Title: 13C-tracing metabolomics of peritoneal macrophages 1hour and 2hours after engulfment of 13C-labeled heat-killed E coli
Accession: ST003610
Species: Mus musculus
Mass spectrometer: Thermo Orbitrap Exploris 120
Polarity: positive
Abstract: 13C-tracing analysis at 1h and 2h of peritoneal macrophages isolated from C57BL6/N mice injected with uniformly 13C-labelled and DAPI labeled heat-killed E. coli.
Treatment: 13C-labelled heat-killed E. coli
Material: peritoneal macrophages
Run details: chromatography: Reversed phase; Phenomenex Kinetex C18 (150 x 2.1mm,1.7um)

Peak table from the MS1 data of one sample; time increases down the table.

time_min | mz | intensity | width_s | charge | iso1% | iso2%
3.71 | 766.538 | 5.5e5 | 4 | 1 | 53 | -
3.71 | 413.885 | 3.4e5 | 1 | - | - | -
3.71 | 744.555 | 2.8e5 | 4 | 1 | 53 | -
3.71 | 701.410 | 2.4e5 | 2 | 1 | 46 | -
3.71 | 481.873 | 2.2e5 | 1 | - | - | -
3.71 | 724.528 | 2.1e5 | 9 | 1 | 44 | -
3.71 | 702.544 | 2.1e5 | 4 | 1 | 47 | -
3.71 | 811.670 | 1.9e5 | 5 | 1 | 53 | -
3.71 | 762.601 | 1.8e5 | 4 | - | - | -
3.71 | 848.539 | 1.6e5 | 3 | 1 | 50 | -
3.71 | 335.869 | 1.6e5 | 1 | - | - | -
3.71 | 766.574 | 1.4e5 | 4 | - | - | -
3.71 | 690.507 | 1.2e5 | 3 | 1 | 39 | -
3.71 | 158.096 | 1.1e5 | 1 | - | - | -
3.71 | 833.652 | 1.1e5 | 2 | 1 | 51 | -
3.71 | 84.286 | 9.9e4 | 2 | - | - | -
3.71 | 746.510 | 9.0e4 | 4 | - | - | -
3.71 | 790.561 | 6.5e4 | 1 | - | - | -
3.71 | 818.568 | 6.4e4 | 2 | - | - | -
3.71 | 135.067 | 6.2e4 | 3 | - | - | -
3.71 | 738.505 | 5.9e4 | 2 | - | - | -
3.72 | 131.533 | 1.2e6 | 1 | - | - | -
3.72 | 101.071 | 7.6e5 | 4 | - | - | -
3.72 | 87.092 | 7.3e5 | 1 | - | - | -
3.72 | 90.507 | 7.2e5 | 1 | - | - | -
3.72 | 813.685 | 6.6e5 | 3 | 1 | 59 | 17
3.72 | 725.557 | 5.0e5 | 2 | 1 | 43 | -
3.72 | 746.607 | 4.0e5 | 4 | - | - | -
3.72 | 788.617 | 3.6e5 | 4 | 1 | 53 | -
3.72 | 222.954 | 3.5e5 | 1 | - | - | -
3.72 | 249.915 | 3.5e5 | 1 | - | - | -
3.72 | 835.667 | 3.3e5 | 2 | 1 | 47 | 15
3.72 | 155.129 | 3.0e5 | 2 | - | - | -
3.72 | 277.910 | 3.0e5 | 1 | - | - | -
3.72 | 317.903 | 2.6e5 | 1 | - | - | -
3.72 | 345.898 | 2.6e5 | 1 | - | - | -
3.72 | 768.588 | 2.1e5 | 2 | - | - | -
3.72 | 148.112 | 2.0e5 | 5 | - | - | -
3.72 | 720.591 | 1.6e5 | 4 | 1 | 45 | -
3.72 | 834.602 | 1.4e5 | 4 | 1 | 62 | -
3.72 | 230.248 | 1.3e5 | 2 | - | - | -
3.72 | 811.604 | 1.2e5 | 3 | - | - | -
3.72 | 778.575 | 1.1e5 | 3 | - | - | -
3.72 | 809.590 | 1.1e5 | 3 | - | - | -
3.72 | 818.606 | 1.0e5 | 2 | 1 | 69 | -
3.72 | 772.622 | 8.9e4 | 2 | - | - | -
3.72 | 874.555 | 8.4e4 | 4 | - | - | -
3.72 | 792.590 | 8.0e4 | 2 | - | - | -
3.72 | 788.558 | 6.4e4 | 1 | - | - | -
3.72 | 504.343 | 6.4e4 | 2 | - | - | -
3.72 | 794.605 | 6.2e4 | 1 | - | - | -
3.72 | 371.822 | 6.0e4 | 1 | - | - | -
3.72 | 791.563 | 6.0e4 | 2 | - | - | -
3.72 | 216.150 | 1.2e6 | 1 | - | - | -
3.72 | 188.978 | 7.0e5 | 1 | - | - | -
3.72 | 242.165 | 6.9e5 | 1 | - | - | -
3.72 | 221.201 | 6.8e5 | 1 | - | - | -
3.72 | 270.196 | 6.0e5 | 1 | - | - | -
3.72 | 238.907 | 4.3e5 | 1 | - | - | -
3.72 | 374.882 | 2.4e5 | 1 | - | - | -
3.72 | 381.330 | 1.3e5 | 4 | - | - | -
3.73 | 354.932 | 5.7e5 | 4 | - | - | -
3.73 | 315.929 | 5.5e5 | 2 | - | - | -
3.73 | 482.361 | 2.5e5 | 5 | - | - | -
3.73 | 397.324 | 1.3e5 | 2 | - | - | -
3.73 | 382.927 | 1.0e5 | 1 | - | - | -
3.73 | 200.972 | 1.1e6 | 6 | - | - | -
3.73 | 174.957 | 6.1e5 | 3 | - | - | -
3.73 | 221.994 | 3.4e5 | 2 | - | - | -
3.73 | 257.939 | 2.3e5 | 1 | - | - | -
3.73 | 434.799 | 1.8e5 | 2 | - | - | -
3.73 | 300.277 | 1.7e5 | 1 | - | - | -
3.73 | 101.009 | 1.4e5 | 2 | - | - | -
3.74 | 112.517 | 1.2e6 | 3 | - | - | -
3.74 | 91.009 | 9.9e5 | 1 | - | - | -
3.74 | 334.912 | 8.8e5 | 2 | - | - | -
3.74 | 332.916 | 8.7e5 | 2 | - | - | -
3.74 | 224.989 | 8.0e5 | 4 | - | - | -
3.74 | 293.885 | 6.5e5 | 2 | - | - | -
3.74 | 163.965 | 5.8e5 | 2 | - | - | -
3.74 | 123.040 | 5.6e5 | 2 | - | - | -
3.74 | 69.994 | 5.3e5 | 2 | - | - | -
3.74 | 94.547 | 5.3e5 | 3 | - | - | -
3.74 | 114.558 | 4.5e5 | 2 | - | - | -
3.74 | 309.900 | 4.1e5 | 1 | - | - | -
3.74 | 169.046 | 4.0e5 | 2 | - | - | -
3.74 | 133.032 | 3.3e5 | 4 | - | - | -
3.74 | 343.924 | 3.0e5 | 1 | - | - | -
3.74 | 336.908 | 2.8e5 | 2 | - | - | -
3.74 | 190.489 | 2.7e5 | 2 | - | - | -
3.74 | 357.877 | 2.4e5 | 2 | - | - | -
3.74 | 169.984 | 2.4e5 | 2 | - | - | -
3.74 | 115.050 | 2.4e5 | 2 | - | - | -
3.74 | 128.019 | 2.1e5 | 2 | - | - | -
3.74 | 178.982 | 2.0e5 | 2 | - | - | -
3.74 | 133.974 | 1.9e5 | 3 | - | - | -
3.74 | 215.983 | 1.8e5 | 3 | - | - | -
3.74 | 74.531 | 1.8e5 | 2 | - | - | -
3.74 | 716.523 | 1.7e5 | 3 | - | - | -
3.74 | 176.952 | 1.6e5 | 2 | - | - | -
3.74 | 103.087 | 1.6e5 | 2 | - | - | -
3.74 | 436.805 | 1.3e5 | 1 | - | - | -
3.74 | 178.949 | 1.2e5 | 2 | - | - | -
3.74 | 145.954 | 1.1e6 | 3 | - | - | -
3.74 | 181.014 | 1.1e6 | 3 | - | - | -
3.74 | 133.033 | 8.9e5 | 3 | - | - | -
3.74 | 291.890 | 7.8e5 | 2 | - | - | -
3.74 | 94.546 | 6.8e5 | 2 | - | - | -
3.74 | 83.536 | 4.2e5 | 3 | - | - | -
3.74 | 404.743 | 3.4e5 | 1 | 2 | 36 | -
3.74 | 418.748 | 3.2e5 | 2 | - | - | -
3.74 | 311.896 | 2.9e5 | 1 | - | - | -
3.74 | 206.020 | 2.8e5 | 3 | - | - | -
3.74 | 352.291 | 2.4e5 | 3 | - | - | -
3.74 | 296.966 | 2.4e5 | 2 | - | - | -
3.74 | 409.825 | 2.3e5 | 2 | - | - | -
3.74 | 411.770 | 1.8e5 | 2 | - | - | -
3.74 | 88.004 | 1.8e5 | 4 | - | - | -
3.74 | 116.972 | 1.6e5 | 2 | - | - | -
3.74 | 400.764 | 1.1e6 | 3 | 2 | 43 | -
3.74 | 161.970 | 1.1e6 | 3 | - | - | -
3.74 | 95.044 | 1.0e6 | 2 | - | - | -
3.74 | 153.993 | 7.5e5 | 2 | - | - | -
3.74 | 291.885 | 7.5e5 | 2 | - | - | -
3.74 | 435.306 | 7.4e5 | 2 | 2 | 68 | -
3.74 | 100.011 | 6.9e5 | 3 | - | - | -
3.74 | 140.962 | 6.3e5 | 2 | - | - | -
3.74 | 332.911 | 6.1e5 | 2 | - | - | -
3.74 | 101.010 | 5.9e5 | 1 | - | - | -
3.74 | 145.981 | 4.4e5 | 2 | - | - | -
3.74 | 131.035 | 4.2e5 | 2 | - | - | -
3.74 | 92.006 | 4.0e5 | 2 | - | - | -
3.74 | 92.005 | 3.7e5 | 3 | - | - | -
3.74 | 182.022 | 3.4e5 | 3 | - | - | -
3.74 | 142.984 | 3.4e5 | 3 | - | - | -
3.74 | 273.917 | 3.0e5 | 2 | - | - | -
3.74 | 434.297 | 2.9e5 | 3 | - | - | -
3.74 | 398.341 | 2.8e5 | 4 | 2 | 53 | -
3.74 | 70.991 | 2.6e5 | 4 | - | - | -
3.74 | 210.013 | 2.6e5 | 2 | - | - | -
3.74 | 261.465 | 2.5e5 | 6 | - | - | -
3.74 | 213.010 | 2.4e5 | 2 | - | - | -
3.74 | 399.264 | 2.3e5 | 2 | - | - | -
3.74 | 133.030 | 2.2e5 | 2 | - | - | -
3.74 | 74.032 | 2.1e5 | 1 | - | - | -
3.74 | 508.376 | 2.1e5 | 5 | - | - | -
3.74 | 309.895 | 1.9e5 | 2 | - | - | -
3.74 | 147.952 | 1.7e5 | 2 | - | - | -
3.74 | 127.968 | 1.7e5 | 2 | - | - | -
3.74 | 100.957 | 1.5e5 | 2 | - | - | -
3.74 | 295.882 | 1.4e5 | 1 | - | - | -
3.74 | 401.217 | 1.3e5 | 2 | - | - | -
3.75 | 208.021 | 1.2e6 | 2 | - | - | -
3.75 | 91.009 | 1.0e6 | 2 | - | - | -
3.75 | 185.983 | 8.6e5 | 2 | 1 | 19 | 87
3.75 | 92.504 | 7.7e5 | 4 | - | - | -
3.75 | 108.518 | 7.0e5 | 3 | - | - | -
3.75 | 101.012 | 6.9e5 | 2 | - | - | -
3.75 | 143.997 | 6.3e5 | 3 | - | - | -
3.75 | 307.900 | 6.2e5 | 2 | - | - | -
3.75 | 78.999 | 5.7e5 | 4 | - | - | -
3.75 | 403.743 | 5.1e5 | 2 | - | - | -
3.75 | 134.530 | 4.6e5 | 2 | - | - | -
3.75 | 312.943 | 4.2e5 | 2 | - | - | -
3.75 | 98.961 | 4.1e5 | 3 | - | - | -
3.75 | 286.892 | 4.1e5 | 2 | - | - | -
3.75 | 93.503 | 3.5e5 | 2 | - | - | -
3.75 | 436.303 | 3.2e5 | 2 | - | - | -
3.75 | 208.015 | 3.1e5 | 4 | - | - | -
3.75 | 83.037 | 3.0e5 | 4 | - | - | -
3.75 | 79.997 | 2.9e5 | 3 | - | - | -
3.75 | 102.533 | 2.9e5 | 2 | - | - | -
3.75 | 433.298 | 2.7e5 | 1 | 2 | 76 | -
3.75 | 144.989 | 2.7e5 | 2 | - | - | -
3.75 | 255.939 | 2.6e5 | 2 | - | - | -
3.75 | 124.964 | 2.5e5 | 2 | - | - | -
3.75 | 103.032 | 2.2e5 | 2 | - | - | -
3.75 | 130.035 | 2.0e5 | 3 | - | - | -
3.75 | 450.727 | 1.9e5 | 2 | - | - | -
3.75 | 230.005 | 1.9e5 | 2 | - | - | -
3.75 | 249.957 | 1.7e5 | 3 | - | - | -
3.75 | 343.286 | 7.5e5 | 4 | - | - | -
3.75 | 430.748 | 6.4e5 | 3 | 2 | 70 | -
3.75 | 190.978 | 6.2e5 | 3 | - | - | -
3.75 | 69.994 | 5.9e5 | 2 | - | - | -
3.75 | 82.022 | 5.3e5 | 2 | - | - | -
3.75 | 132.032 | 4.9e5 | 3 | - | - | -
3.75 | 91.028 | 4.6e5 | 4 | - | - | -
3.75 | 142.959 | 4.4e5 | 6 | - | - | -
3.75 | 326.920 | 3.9e5 | 4 | - | - | -
3.75 | 139.018 | 3.9e5 | 2 | - | - | -
3.75 | 401.762 | 3.8e5 | 2 | - | - | -
3.75 | 70.013 | 3.8e5 | 4 | - | - | -
3.75 | 157.988 | 3.8e5 | 3 | - | - | -
3.75 | 91.006 | 3.6e5 | 2 | - | - | -
3.75 | 174.999 | 3.2e5 | 2 | - | - | -
3.75 | 123.049 | 3.1e5 | 2 | - | - | -
3.75 | 271.894 | 2.9e5 | 3 | - | - | -
3.75 | 320.887 | 2.5e5 | 3 | - | - | -
3.75 | 422.762 | 2.3e5 | 2 | - | - | -
